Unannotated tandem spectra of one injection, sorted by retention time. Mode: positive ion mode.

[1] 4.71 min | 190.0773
180.1146 33
172.0607 67
165.0889 33
158.8560 29
156.0784 29
154.0606 29
152.1062 29
149.8751 29
147.9458 29
147.0378 29
143.8565 29
143.0031 29
142.0552 33
141.9246 29
140.8717 29
133.9629 29
133.0860 29
131.9422 29
131.8308 29
127.0756 29
124.8988 29
122.8373 29
122.1327 29
121.0433 29
120.8996 29
120.1112 29
119.9649 29
108.0923 67
107.9755 33
98.9797 33
98.0646 33
86.1035 67
84.0438 67
81.0750 67
67.0410 33
56.9679 100

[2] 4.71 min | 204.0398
85.0310 100
60.0801 6

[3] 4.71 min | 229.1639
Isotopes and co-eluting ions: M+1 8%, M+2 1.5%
229.1603 60
170.0883 7
142.0904 88
124.0803 10
116.0719 7
114.0579 9
110.0739 5
85.0310 6
70.0674 100
60.0812 19
58.0657 11

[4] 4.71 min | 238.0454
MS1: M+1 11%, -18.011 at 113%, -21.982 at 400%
229.1603 43
174.0499 8
156.0363 59
142.0904 61
138.0306 12
128.0423 8
126.0259 21
125.0716 12
124.0771 8
114.0534 8
110.0281 20
108.0178 8
98.9755 8
96.9987 16
93.9994 8
84.9623 8
83.9755 16
72.9599 20
70.0674 21
56.9658 100

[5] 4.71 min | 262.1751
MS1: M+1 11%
103.0432 11
101.0598 5
85.0310 100

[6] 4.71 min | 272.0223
254.0079 30
216.1227 30
172.9485 44
168.0217 15
159.0704 15
156.9575 15
156.0398 30
154.9340 100
153.0766 15
152.0767 15
143.9981 15
142.9964 15
142.0552 30
140.9168 15
140.0573 15
139.0131 15
134.0654 30
133.0146 15
120.1359 15
116.0522 15
112.9305 30
111.0047 15
101.0627 15
99.9847 30
98.9811 59
89.9615 15
85.0271 59
83.0611 15
81.0712 15
75.0271 30
72.0803 30
71.0874 30
70.0662 74
69.0722 30
60.0584 15
58.0668 15

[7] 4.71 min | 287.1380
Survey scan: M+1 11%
270.1180 24
252.0987 12
242.7986 12
214.1109 24
206.0248 12
193.1196 12
190.0171 10
188.0270 12
187.1320 10
186.0454 12
173.0409 12
171.9925 12
170.0572 47
165.0943 12
163.9677 35
156.0416 35
154.9410 12
153.0280 24
146.1903 12
142.0552 12
140.0456 12
136.0826 12
128.0916 12
126.0243 12
125.0229 12
124.0098 24
122.0271 12
118.0898 24
114.0594 12
112.0168 12
110.0753 100
108.0149 24
98.9797 12
83.0623 12
70.0674 24
56.9711 24

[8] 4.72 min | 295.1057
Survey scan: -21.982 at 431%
269.1188 50
268.0179 50
236.0705 50
222.0364 50
214.1993 43
213.0039 43
211.0435 50
208.2497 43
207.0771 50
205.0013 43
202.1640 43
202.0221 43
201.0465 50
200.1448 43
195.9638 43
193.9447 43
191.9418 43
191.0239 50
188.9435 43
188.0193 43
186.9917 43
185.0844 43
181.0230 43
163.9785 50
163.8309 50
156.0381 50
153.0140 50
118.0745 100
101.0711 50
100.0396 50
70.0862 50
58.9612 43
56.9605 43
54.0056 43
48.0753 43
47.0075 43

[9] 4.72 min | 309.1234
188.0829 41
170.0682 100
140.0556 5
122.0753 48

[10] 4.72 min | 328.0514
287.1400 22
214.9610 7
188.0809 45
174.0462 5
170.0700 100
156.0363 22
153.0280 5
152.0785 7
150.0592 52
140.0556 5
139.0081 5
122.0768 44

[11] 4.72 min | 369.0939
328.0475 35
324.0735 23
287.1376 35
270.0602 23
256.0997 23
229.0603 12
220.0368 68
214.9652 58
213.0942 12
206.0208 12
204.0547 12
194.0249 12
192.0392 12
188.0173 100
184.9544 12
178.9885 12
177.0497 12
176.0320 12
174.0295 12
170.0480 12
157.0297 12
156.0345 12
153.0332 12
150.0627 23
147.9885 23
144.0200 12
132.9984 23
126.9980 12
119.0830 12
118.0898 23
108.0178 12
98.9601 12
81.9963 12
79.9766 12
72.9623 12
70.0650 12

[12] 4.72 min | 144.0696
127.0060 6
116.9472 5
114.9783 5
112.0109 6
111.9098 5
109.9442 5
107.9375 5
102.9719 24
97.9686 5
93.8849 5
93.0968 5
91.8723 5
87.9758 5
85.0310 6
84.0812 100
81.0750 6
80.9523 5
77.0417 5
75.9478 12
74.0238 12
72.0827 5
70.0709 5
69.0593 5
68.0551 6
67.0537 6
65.0685 5
60.9603 5
60.0453 5
58.9785 12
57.0369 6
56.0573 6
53.0402 5
52.0551 5
43.9560 12
43.0209 5
40.9287 5

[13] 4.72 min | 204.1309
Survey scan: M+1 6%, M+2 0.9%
85.0310 100

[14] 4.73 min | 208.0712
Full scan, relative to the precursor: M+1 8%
98.0591 7
85.0310 100
60.0834 4

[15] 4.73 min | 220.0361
206.0208 75
203.9865 25
203.0822 25
185.0729 25
177.1488 50
174.1056 50
171.9851 25
159.0988 25
158.8135 21
158.1059 21
157.0791 75
154.9411 50
147.0207 75
144.9965 25
142.9528 25
142.0921 25
136.1137 25
134.0963 25
132.9661 50
132.0682 25
130.0667 50
119.0830 25
113.0635 50
102.9733 75
99.9763 25
98.9783 100
98.0285 50
90.0575 50
89.0375 25
86.9886 25
86.0318 25
85.0284 50
81.9950 25
72.9431 25
56.9669 50
43.0182 25

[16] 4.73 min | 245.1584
245.1607 100
233.8324 6
231.8830 6
215.1425 6
204.0266 6
202.0261 6
186.0301 12
159.1520 5
158.0900 12
144.0234 6
142.0368 31
140.0773 12
136.0793 19
133.1460 6
124.0114 6
122.0660 6
119.0033 6
116.0704 12
114.0564 44
112.0808 6
111.0062 12
102.9733 31
102.0101 12
100.9935 6
100.0803 49
95.0542 6
86.0644 12
82.0650 12
80.0583 6
72.0839 6
70.0650 94
69.8840 6
60.0812 12
59.0811 6
58.0657 19
56.9669 6

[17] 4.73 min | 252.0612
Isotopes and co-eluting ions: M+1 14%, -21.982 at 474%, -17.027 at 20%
245.1585 33
240.2281 16
211.0762 16
208.0672 16
206.0753 16
205.9522 16
179.1051 14
178.0553 33
175.0972 16
170.0627 49
161.0725 16
152.0438 16
151.0767 16
148.0278 16
140.0457 49
124.0067 33
123.8346 16
114.0429 16
109.0001 16
102.9733 33
101.0613 49
99.0804 16
96.9987 16
94.9830 16
93.9966 33
89.0653 16
83.9794 16
82.9868 16
73.0296 16
72.0839 33
70.0662 16
67.9821 16
59.0368 16
56.9648 100
46.9689 16
43.0209 16

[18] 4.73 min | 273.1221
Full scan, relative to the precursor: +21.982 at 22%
255.1336 18
254.0079 18
252.1858 18
251.7597 18
214.9611 18
183.9714 18
174.8333 18
174.0555 18
172.0367 18
170.9270 18
170.0462 18
157.0210 18
156.0416 100
152.0750 18
142.0401 18
139.0131 53
138.0322 18
134.0671 18
129.0764 18
126.0259 53
118.9895 18
112.0079 18
107.9886 18
104.0800 35
101.9888 18
98.9811 18
97.9283 18
96.9835 18
83.9807 18
82.9663 18
76.8962 18
72.9647 18
72.0839 53
71.9181 18
56.9669 53
55.0538 18

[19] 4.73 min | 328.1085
305.1434 9
287.1424 34
269.1234 9
225.0748 14
214.9549 23
211.9919 9
197.0198 9
188.0598 5
183.8513 5
183.0043 5
180.0449 5
174.0481 5
173.0650 9
172.9448 9
171.8396 5
171.0924 5
170.0554 31
168.0327 5
157.9734 9
156.9681 5
156.0363 37
155.0110 5
153.0297 9
152.0733 14
150.0592 100
149.0727 9
144.0572 5
140.0789 5
139.0098 9
135.0942 5
134.0671 9
128.0709 9
126.0259 5
125.1392 5
124.0412 5
56.9658 9

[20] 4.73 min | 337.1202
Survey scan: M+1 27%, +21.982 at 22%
292.0956 11
238.0461 11
236.0878 5
234.0194 5
224.0345 5
220.0348 100
206.0228 11
202.0261 16
192.0470 11
191.0026 5
188.0097 16
186.0474 5
182.0872 22
178.0065 5
177.1095 11
176.9880 5
176.0469 11
174.0500 5
172.0128 11
171.0262 5
170.0554 11
168.0381 5
166.0927 5
160.0237 5
158.9783 5
156.0381 33
154.9218 5
154.0921 22
152.0698 5
150.0627 11
147.9885 51
147.0258 5
144.9965 5
138.0273 11
120.0851 11
56.9680 16

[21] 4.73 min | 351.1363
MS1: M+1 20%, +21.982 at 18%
337.1280 19
333.1787 19
306.1041 10
302.0703 10
290.1125 10
281.9484 10
267.1604 10
250.9442 10
238.2782 10
238.0548 19
228.2146 10
221.1389 10
220.0348 100
216.8837 10
212.7559 10
210.0016 10
209.1186 10
206.8669 10
206.0248 10
204.0406 10
203.0341 10
202.0361 19
198.7971 10
195.0187 10
192.0334 10
188.0116 10
187.1743 10
186.0359 10
174.0296 19
170.0572 10
156.0363 10
147.9885 48
134.9897 10
133.0001 19
120.0188 10
56.9669 10

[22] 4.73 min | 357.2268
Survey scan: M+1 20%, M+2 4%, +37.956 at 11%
272.0200 42
266.0704 11
265.1131 11
256.9709 11
254.0169 21
251.2560 11
249.0333 11
244.1341 42
243.0111 11
235.9756 11
235.0719 11
220.0389 32
214.9405 11
198.9834 11
197.1283 21
190.9579 11
184.9544 21
181.1081 11
172.9559 11
171.1163 21
171.0042 11
169.1366 100
158.0917 11
156.9523 21
144.0707 21
143.1242 11
124.9255 11
116.0537 11
111.9425 11
106.9397 11
86.0996 42
72.0887 11
70.0662 70
61.8910 11
56.9648 11
44.0521 11

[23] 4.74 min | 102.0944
93.0724 5
89.0932 5
88.0206 5
87.0712 6
86.0618 5
84.0837 5
79.9414 5
78.0143 5
76.0347 6
73.9802 5
68.9379 5
68.0969 5
67.9659 5
67.0548 5
63.9353 6
63.0406 5
62.0082 5
61.0140 6
59.9506 5
59.0768 12
58.9407 5
58.0679 100
57.8935 5
57.0390 5
56.0520 6
55.0308 5
52.8950 5
52.0135 5
50.9096 5
49.9813 5
46.9978 5
45.9031 5
44.9803 12
43.0191 12
42.0366 5
41.0394 31

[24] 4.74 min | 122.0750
104.1030 33
101.0796 29
99.9651 29
94.0130 29
93.0602 29
92.9599 29
91.0257 29
89.0746 29
87.9191 29
86.1087 29
84.9209 29
84.0206 29
82.0460 29
81.9251 29
78.0342 100
62.9302 29
60.0802 29
59.0703 29
58.9008 29
58.0636 29
57.8924 29
57.0337 33
56.8927 29
56.0520 67
55.0121 29
51.9395 29
51.0250 29
49.9505 29
47.9283 29
46.9959 29
46.0660 29
45.0237 29
43.0191 29
42.0339 67
41.0412 29
40.9189 29

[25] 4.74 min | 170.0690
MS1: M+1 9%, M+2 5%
152.0560 31
140.0689 6
139.0479 100
138.0421 31
135.0664 25
126.8872 5
126.1301 5
125.0339 5
124.0944 19
123.8644 5
122.0178 6
112.0154 6
111.0951 6
109.0676 6
107.0763 12
106.0738 6
99.0329 6
97.0126 36
96.0447 6
95.0734 6
93.0683 6
86.0240 6
85.0129 12
83.0688 6
82.0536 6
81.0029 12
77.0405 6
70.9974 6
68.0493 6
65.0413 6
59.0012 6
56.9627 6
56.0510 6
44.9775 6
44.0502 12
41.0394 6

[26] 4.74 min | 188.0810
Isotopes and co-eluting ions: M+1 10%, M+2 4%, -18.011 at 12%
170.0700 100
152.0594 47
146.9185 8
143.0788 8
140.0573 29
139.0512 78
138.0471 8
118.0700 22
107.0793 12
102.9291 12
100.0789 16
99.0329 27
96.0832 8
94.0661 8
91.0565 8
81.9950 8
72.0815 27
65.0390 12
58.9958 8
45.0322 8

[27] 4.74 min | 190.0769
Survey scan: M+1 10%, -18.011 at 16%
182.1555 50
175.9537 50
172.0625 50
170.0682 50
156.1873 43
154.0537 100
152.8889 43
147.0974 43
146.9798 43
146.0731 43
144.0825 43
142.0552 43
141.8292 43
141.0420 100
140.0240 50
139.0512 100
138.1231 43
137.0516 43
136.1810 43
134.9423 43
127.1089 43
126.9996 43
123.1116 43
119.8957 50
118.0669 50
111.9856 43
107.0749 100
105.9190 50
101.0189 50
98.9839 50
95.0857 50
86.0983 100
80.8828 50
73.0608 43
72.0362 50
69.0699 50

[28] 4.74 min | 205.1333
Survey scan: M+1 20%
86.0344 69
85.0310 100
60.0812 5

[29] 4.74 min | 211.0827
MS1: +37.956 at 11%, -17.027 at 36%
86.0357 46
85.0323 100
60.0812 5
57.0337 4

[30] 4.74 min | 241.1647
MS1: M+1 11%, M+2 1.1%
241.1634 100
196.1016 8
168.1073 2
144.1044 2
128.1091 6
98.9783 24
98.0967 2
84.0825 11
70.0662 2
58.0668 16

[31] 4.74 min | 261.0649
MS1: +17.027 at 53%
241.1634 100
206.0208 8
202.0221 5
196.1036 5
147.0156 6
132.9969 5
102.9704 5
100.1127 5
98.9783 28
58.0668 8
56.9669 5

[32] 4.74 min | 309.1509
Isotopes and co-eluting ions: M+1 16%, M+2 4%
188.0810 42
170.0700 100
140.0590 4
122.0753 47
81.0459 5

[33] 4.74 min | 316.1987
214.9652 5
197.1302 5
188.0791 79
170.0682 100
169.1384 5
140.0623 5
139.0512 5
122.0768 68
99.0287 5
81.0459 5
70.0674 9

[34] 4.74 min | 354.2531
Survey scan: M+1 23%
354.2574 100
310.0731 9
309.1927 9
296.0818 9
293.0883 9
272.0246 9
268.0294 8
264.7837 8
263.7396 8
263.0098 8
262.0238 8
257.2706 9
254.9563 8
254.0124 19
251.0889 8
250.7417 8
249.9900 8
249.1419 8
248.3108 8
248.0695 9
247.1274 8
243.9299 8
243.1645 8
242.7768 8
242.0197 8
241.1678 38
236.9437 9
226.9997 9
219.8305 9
214.0534 9
154.9411 9
154.0903 9
128.1075 9
70.0650 9
59.0508 19
58.0647 9

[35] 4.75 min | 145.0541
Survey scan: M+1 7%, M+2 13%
140.9618 13
131.9728 13
124.9835 11
122.0643 11
121.9091 13
120.8454 11
118.0683 11
117.9019 11
116.9304 11
115.1500 13
114.0068 11
113.0066 13
111.0565 11
105.0068 11
103.9553 13
103.0060 11
102.8834 11
101.0216 11
100.9157 11
100.0156 11
99.0216 11
97.9088 11
96.0267 11
88.0456 11
85.0296 51
84.0837 13
71.0850 11
69.9368 11
68.0597 11
62.9312 100
58.0464 13
56.0488 25
52.9389 13
52.0692 13
48.0168 13
43.0191 13

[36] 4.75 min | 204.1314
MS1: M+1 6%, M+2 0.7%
85.0374 100
60.0823 9

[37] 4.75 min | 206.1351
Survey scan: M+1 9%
87.0357 25
86.0343 13
85.0309 100
60.0823 8

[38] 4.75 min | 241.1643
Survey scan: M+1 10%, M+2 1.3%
241.1632 100
213.1659 1
196.1054 9
168.1090 1
144.1060 2
128.1122 7
98.9769 23
98.1008 1
84.0824 11
70.0661 2
58.0668 17

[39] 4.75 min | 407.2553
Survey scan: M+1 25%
241.1632 5
204.1308 100
145.0523 8
85.0296 11

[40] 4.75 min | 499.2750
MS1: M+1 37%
499.2698 8
481.2659 4
479.1378 4
439.0678 4
382.0809 4
368.1723 4
352.2180 4
333.0194 4
286.0359 4
267.1189 6
204.1288 100
156.0766 4
145.0557 6
85.0309 4

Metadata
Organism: Homo sapiens
Acquired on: ABI Sciex 6600 TripleTOF
Study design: Untargeted metabolomics of MCF-7 breast cancer cells comparing control cells with YEATS4 knockdown cells. The study tests how this histone crotonylation reader affects fatty acid metabolism. Pooled QC samples were also run.
Sample: material: breast cancer cells; genotype: YEATS8 knockdown; strain: MCF-7; sample source: MCF-7 cell
Data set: Untargeted metabolomic profile in control and YEATS4 knockdown MCF-7 cells
